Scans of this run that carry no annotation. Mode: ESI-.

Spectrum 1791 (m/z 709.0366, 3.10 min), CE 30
[355.0937, 22%]
[354.0918, 21%]
[353.0883, 23%]
[193.0603, 28%]
[192.0595, 34%]
[191.0559, 100%]
[180.0374, 3%]
[179.0346, 10%]
[174.0486, 4%]
[173.0451, 14%]

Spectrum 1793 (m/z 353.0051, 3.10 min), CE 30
[191.1530, 1%]
[191.0561, 100%]
[179.0349, 3%]
[173.0452, 7%]
[171.0296, 1%]
[161.0242, 2%]
[135.0448, 10%]
[127.0397, 4%]
[111.0447, 2%]
[109.0291, 1%]

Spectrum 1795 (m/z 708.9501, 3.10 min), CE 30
[355.0932, 23%]
[354.0914, 20%]
[353.0883, 25%]
[193.0610, 26%]
[192.0594, 37%]
[191.0560, 100%]
[180.0387, 5%]
[179.0351, 8%]
[174.0490, 3%]
[173.0451, 13%]

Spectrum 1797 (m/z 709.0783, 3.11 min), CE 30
[355.0942, 20%]
[354.0913, 19%]
[353.0882, 22%]
[193.0607, 24%]
[192.0599, 36%]
[191.0560, 100%]
[180.0386, 5%]
[179.0351, 9%]
[174.0491, 5%]
[173.0456, 13%]

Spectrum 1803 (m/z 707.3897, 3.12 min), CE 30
[353.2049, 1%]
[353.0882, 33%]
[191.1528, 1%]
[191.0559, 100%]
[179.0347, 9%]
[173.0455, 12%]
[135.0442, 1%]

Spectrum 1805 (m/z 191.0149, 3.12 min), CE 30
[173.0448, 21%]
[127.0396, 57%]
[109.0297, 100%]
[108.0207, 67%]

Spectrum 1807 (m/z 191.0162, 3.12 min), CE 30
[171.0304, 31%]
[127.0399, 54%]
[109.0286, 100%]
[108.0221, 61%]

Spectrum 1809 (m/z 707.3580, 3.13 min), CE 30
[353.0883, 33%]
[191.1528, 1%]
[191.0560, 100%]
[179.0348, 9%]
[173.0454, 12%]
[135.0447, 2%]

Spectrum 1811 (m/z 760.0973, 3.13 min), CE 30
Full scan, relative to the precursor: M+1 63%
[760.0959, 92%]
[598.0636, 100%]
[553.0670, 49%]
[552.0568, 14%]
[425.0152, 21%]
[408.0161, 54%]
[407.0060, 100%]
[406.0011, 17%]
[362.0122, 23%]
[291.1102, 11%]

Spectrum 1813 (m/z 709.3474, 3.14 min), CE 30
[355.0933, 22%]
[354.0921, 18%]
[353.0881, 23%]
[193.0607, 26%]
[192.0593, 37%]
[191.0561, 100%]
[180.0382, 5%]
[179.0347, 8%]
[174.0496, 4%]
[173.0450, 12%]

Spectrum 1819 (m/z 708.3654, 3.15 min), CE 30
[354.0916, 22%]
[353.0885, 22%]
[192.0597, 29%]
[191.1522, 2%]
[191.1396, 2%]
[191.0561, 100%]
[180.0384, 4%]
[179.0350, 9%]
[174.0489, 4%]
[173.0455, 13%]

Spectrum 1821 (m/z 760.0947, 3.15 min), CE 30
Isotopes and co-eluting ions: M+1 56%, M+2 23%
[760.0944, 48%]
[598.0651, 100%]
[553.0677, 48%]
[552.0633, 13%]
[524.0422, 14%]
[436.0303, 15%]
[408.0154, 60%]
[407.0076, 88%]
[406.0047, 18%]
[362.0078, 13%]

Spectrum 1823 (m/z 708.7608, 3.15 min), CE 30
[355.0935, 27%]
[354.0909, 24%]
[353.0887, 23%]
[193.0609, 25%]
[192.0595, 42%]
[191.0561, 100%]
[180.0381, 5%]
[179.0345, 10%]
[174.0491, 6%]
[173.0458, 14%]

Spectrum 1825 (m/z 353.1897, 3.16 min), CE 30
[191.1568, 2%]
[191.0561, 100%]
[179.0348, 4%]
[173.0451, 8%]
[171.0295, 1%]
[161.0239, 2%]
[135.0448, 13%]
[127.0396, 4%]
[111.0448, 2%]

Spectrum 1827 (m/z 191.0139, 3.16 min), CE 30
[127.0397, 71%]
[109.0292, 100%]
[108.0211, 68%]

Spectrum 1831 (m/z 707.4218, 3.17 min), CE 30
[353.2110, 2%]
[353.0883, 41%]
[191.1529, 2%]
[191.0560, 100%]
[179.0348, 10%]
[173.0452, 14%]
[135.0446, 1%]

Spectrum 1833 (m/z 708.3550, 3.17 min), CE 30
[354.0913, 25%]
[353.0883, 23%]
[192.0595, 28%]
[191.1495, 2%]
[191.1402, 3%]
[191.0561, 100%]
[180.0383, 4%]
[179.0352, 10%]
[174.0488, 4%]
[173.0452, 14%]

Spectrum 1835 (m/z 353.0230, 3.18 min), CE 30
[191.1573, 2%]
[191.0560, 100%]
[179.0349, 5%]
[173.0453, 9%]
[171.0296, 1%]
[161.0238, 2%]
[135.0448, 14%]
[127.0398, 4%]
[111.0449, 2%]
[109.0291, 1%]

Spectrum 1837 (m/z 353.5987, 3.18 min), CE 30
[192.0595, 64%]
[191.0563, 100%]
[180.0394, 3%]
[179.0340, 4%]
[174.0490, 6%]
[173.0459, 7%]
[155.0342, 3%]
[136.0482, 8%]
[135.0443, 11%]
[127.0395, 6%]

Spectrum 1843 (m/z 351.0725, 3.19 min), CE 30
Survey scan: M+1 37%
[133.0298, 100%]

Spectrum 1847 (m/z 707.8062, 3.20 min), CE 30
[354.0919, 32%]
[353.0883, 32%]
[192.0593, 30%]
[191.1505, 2%]
[191.1390, 2%]
[191.0559, 100%]
[180.0380, 4%]
[179.0347, 11%]
[174.0486, 4%]
[173.0454, 15%]

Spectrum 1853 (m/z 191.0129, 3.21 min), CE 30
[173.0449, 40%]
[127.0404, 100%]
[109.0287, 53%]
[108.0209, 74%]

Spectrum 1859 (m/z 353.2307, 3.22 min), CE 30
[191.1527, 2%]
[191.0560, 100%]
[179.0347, 5%]
[173.0454, 9%]
[171.0292, 1%]
[161.0239, 2%]
[135.0448, 14%]
[134.0368, 1%]
[127.0396, 4%]
[111.0448, 2%]

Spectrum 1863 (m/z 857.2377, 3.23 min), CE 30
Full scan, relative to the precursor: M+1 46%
[503.1409, 8%]
[485.1310, 17%]
[383.0984, 100%]
[354.4199, 2%]
[353.7440, 3%]
[353.0878, 71%]
[341.0878, 36%]
[281.0649, 9%]
[191.0556, 60%]
[161.0235, 3%]

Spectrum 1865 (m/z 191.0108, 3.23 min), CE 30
[171.0293, 49%]
[127.0406, 50%]
[109.0297, 84%]
[108.0223, 100%]

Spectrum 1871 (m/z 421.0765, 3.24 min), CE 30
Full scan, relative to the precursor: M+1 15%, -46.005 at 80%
[375.0701, 100%]
[201.0171, 37%]
[191.0563, 37%]
[179.0343, 50%]
[161.0250, 18%]
[135.0431, 13%]

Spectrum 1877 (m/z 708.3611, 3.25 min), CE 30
[354.0912, 28%]
[353.0886, 25%]
[192.0594, 31%]
[191.1359, 3%]
[191.0559, 100%]
[180.0381, 5%]
[179.0345, 12%]
[174.0486, 5%]
[173.0453, 19%]
[135.0449, 3%]

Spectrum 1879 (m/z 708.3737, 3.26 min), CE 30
[354.0915, 27%]
[353.0886, 28%]
[192.0596, 29%]
[191.1472, 2%]
[191.0559, 100%]
[180.0387, 5%]
[179.0348, 12%]
[174.0483, 5%]
[173.0453, 20%]
[135.0448, 2%]

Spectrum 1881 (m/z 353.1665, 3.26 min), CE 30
[191.1551, 2%]
[191.0560, 100%]
[179.0344, 5%]
[173.0453, 8%]
[171.0297, 1%]
[161.0241, 2%]
[135.0448, 14%]
[134.0371, 1%]
[127.0394, 4%]
[111.0445, 2%]

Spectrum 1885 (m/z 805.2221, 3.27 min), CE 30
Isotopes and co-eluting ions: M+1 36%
[353.0873, 69%]
[191.0557, 100%]

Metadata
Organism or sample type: Ipomoea batatas
Mass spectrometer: Shimadzu LCMS-9030
Preparation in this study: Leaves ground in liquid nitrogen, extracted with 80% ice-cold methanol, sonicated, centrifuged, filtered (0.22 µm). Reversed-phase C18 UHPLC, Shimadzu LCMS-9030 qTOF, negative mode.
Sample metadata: extract: 80% methanol; material: leaves; strain: Bellevue; method: reversed-phase C18, negative mode, Shimadzu LCMS-9030 qTOF; sample source: leaves Biological Replication
Study: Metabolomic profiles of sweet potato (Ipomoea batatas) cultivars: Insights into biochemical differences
